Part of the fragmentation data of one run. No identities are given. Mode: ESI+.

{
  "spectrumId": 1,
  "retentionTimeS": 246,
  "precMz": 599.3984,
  "peaks": {"133.090": 100,"89.063": 62,"177.118": 47,"144.081": 20,"124.084": 16,"155.104": 14,"102.070": 13,"166.095": 12,"221.145": 11,"87.047": 10,"146.098": 8,"103.042": 7,"188.109": 6,"346.189": 6,"199.131": 5,"80.057": 5,"178.120": 5,"131.074": 5,"134.093": 5,"265.172": 5,"90.066": 4,"117.094": 4}
}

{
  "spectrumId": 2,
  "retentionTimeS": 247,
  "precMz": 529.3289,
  "peaks": {"133.090": 100,"89.063": 66,"481.275": 43,"437.251": 39,"177.118": 33,"393.222": 31,"525.305": 26,"290.158": 20,"87.048": 19,"305.167": 19,"155.073": 16,"261.139": 15,"349.195": 14,"137.062": 14,"129.107": 14,"482.285": 12,"217.112": 12,"526.304": 11,"271.117": 11,"113.064": 11,"134.093": 10,"99.047": 10}
}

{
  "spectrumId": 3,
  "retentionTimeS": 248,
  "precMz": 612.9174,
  "peaks": {"133.094": 100,"89.065": 70,"177.123": 48,"365.169": 30,"611.362": 17,"155.109": 15,"102.074": 15,"124.089": 14,"221.152": 14,"146.103": 13,"87.049": 12,"366.173": 10,"80.060": 9,"144.086": 8,"490.260": 7,"131.078": 7,"175.106": 6,"134.098": 6,"166.100": 4,"321.179": 4,"325.174": 4,"73.034": 4}
}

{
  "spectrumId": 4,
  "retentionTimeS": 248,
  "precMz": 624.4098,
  "peaks": {"622.066": 100,"540.039": 12,"133.094": 11,"89.065": 6,"177.122": 6,"478.018": 4,"558.050": 4,"476.023": 3,"393.996": 2,"456.015": 2}
}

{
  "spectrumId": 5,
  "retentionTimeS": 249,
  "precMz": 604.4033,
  "peaks": {"133.094": 100,"89.065": 79,"177.123": 42,"102.073": 33,"124.087": 32,"155.109": 24,"274.175": 22,"129.110": 20,"576.675": 19,"86.103": 14,"103.045": 13,"80.060": 13,"146.103": 12,"134.096": 10,"577.030": 8,"87.050": 8,"157.096": 8,"316.183": 8,"221.150": 8,"459.228": 8,"485.403": 8,"120.088": 7}
}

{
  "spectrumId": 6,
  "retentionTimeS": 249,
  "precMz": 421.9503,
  "peaks": {"89.066": 100,"133.094": 85,"102.074": 33,"177.123": 26,"73.032": 20,"221.152": 18,"124.087": 17,"80.058": 16,"87.048": 12,"178.125": 10,"146.105": 9,"196.101": 8,"134.094": 8,"155.108": 8,"393.236": 7,"90.063": 7,"262.144": 6,"152.064": 5,"259.155": 5,"313.232": 5,"159.102": 5,"174.082": 5}
}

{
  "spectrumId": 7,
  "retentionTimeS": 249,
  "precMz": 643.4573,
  "peaks": {"133.097": 100,"89.067": 67,"177.126": 53,"144.089": 17,"221.156": 16,"124.091": 14,"155.112": 14,"166.103": 13,"102.076": 11,"87.051": 8,"146.105": 7,"134.100": 6,"131.080": 6,"188.118": 6,"199.141": 6,"175.110": 5,"178.130": 5,"265.186": 5,"80.061": 5,"210.133": 4,"73.035": 3,"90.071": 3}
}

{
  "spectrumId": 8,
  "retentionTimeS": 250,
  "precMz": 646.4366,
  "peaks": {"133.097": 100,"89.067": 57,"177.126": 50,"144.089": 19,"221.156": 16,"166.103": 16,"124.091": 14,"155.111": 11,"102.076": 9,"188.119": 7,"175.111": 7,"87.051": 7,"146.106": 6,"134.101": 5,"131.081": 5,"199.141": 4,"265.185": 4,"73.035": 4,"80.062": 3,"210.132": 3,"274.177": 3,"178.130": 3}
}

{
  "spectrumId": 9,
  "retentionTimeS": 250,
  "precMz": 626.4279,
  "peaks": {"623.079": 100,"624.083": 30,"133.096": 23,"89.067": 19,"177.127": 9,"102.076": 9,"541.052": 9,"124.090": 7,"301.180": 5,"540.049": 4,"87.052": 3,"559.060": 3,"622.077": 3,"542.054": 3,"479.029": 3,"131.080": 3,"155.111": 3,"302.180": 3,"221.156": 3,"103.047": 2,"120.090": 2,"86.104": 2}
}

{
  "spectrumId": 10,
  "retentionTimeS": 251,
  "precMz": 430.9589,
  "peaks": {"89.067": 100,"133.096": 89,"102.075": 37,"73.034": 28,"130.118": 27,"124.089": 22,"301.179": 22,"177.126": 19,"134.099": 10,"80.062": 9,"146.108": 9,"302.182": 8,"253.152": 7,"152.072": 6,"251.164": 6,"393.236": 6,"120.090": 6,"113.066": 6,"131.079": 6}
}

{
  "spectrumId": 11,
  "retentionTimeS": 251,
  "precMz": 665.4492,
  "peaks": {"133.092": 100,"89.064": 61,"177.120": 57,"144.084": 19,"221.148": 19,"102.072": 13,"155.106": 13,"124.086": 13,"166.097": 11,"87.048": 10,"134.095": 9,"146.101": 8,"199.134": 7,"131.076": 6,"175.104": 6,"188.113": 5,"80.058": 5,"178.123": 4,"210.126": 4,"265.177": 4,"90.068": 3,"73.032": 3}
}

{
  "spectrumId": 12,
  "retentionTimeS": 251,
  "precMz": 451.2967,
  "peaks": {"133.092": 100,"89.064": 88,"177.120": 57,"144.084": 29,"102.072": 17,"166.098": 16,"221.148": 14,"124.086": 14,"73.032": 10,"131.074": 9,"80.058": 7,"146.102": 7,"134.096": 6,"331.184": 6,"178.125": 6,"437.253": 6,"87.048": 6,"233.078": 5,"349.198": 5}
}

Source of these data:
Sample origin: Homo sapiens
Instrument: maXis
Preparation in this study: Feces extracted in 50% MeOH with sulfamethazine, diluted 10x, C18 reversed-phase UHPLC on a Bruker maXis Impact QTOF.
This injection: extract: 50% methanol; material: feces; method: C18 RP-UHPLC, Bruker maXis Impact; treatment: with buffer; clinical group: HIV infection with opioid and methamphetamine addiction
Dataset: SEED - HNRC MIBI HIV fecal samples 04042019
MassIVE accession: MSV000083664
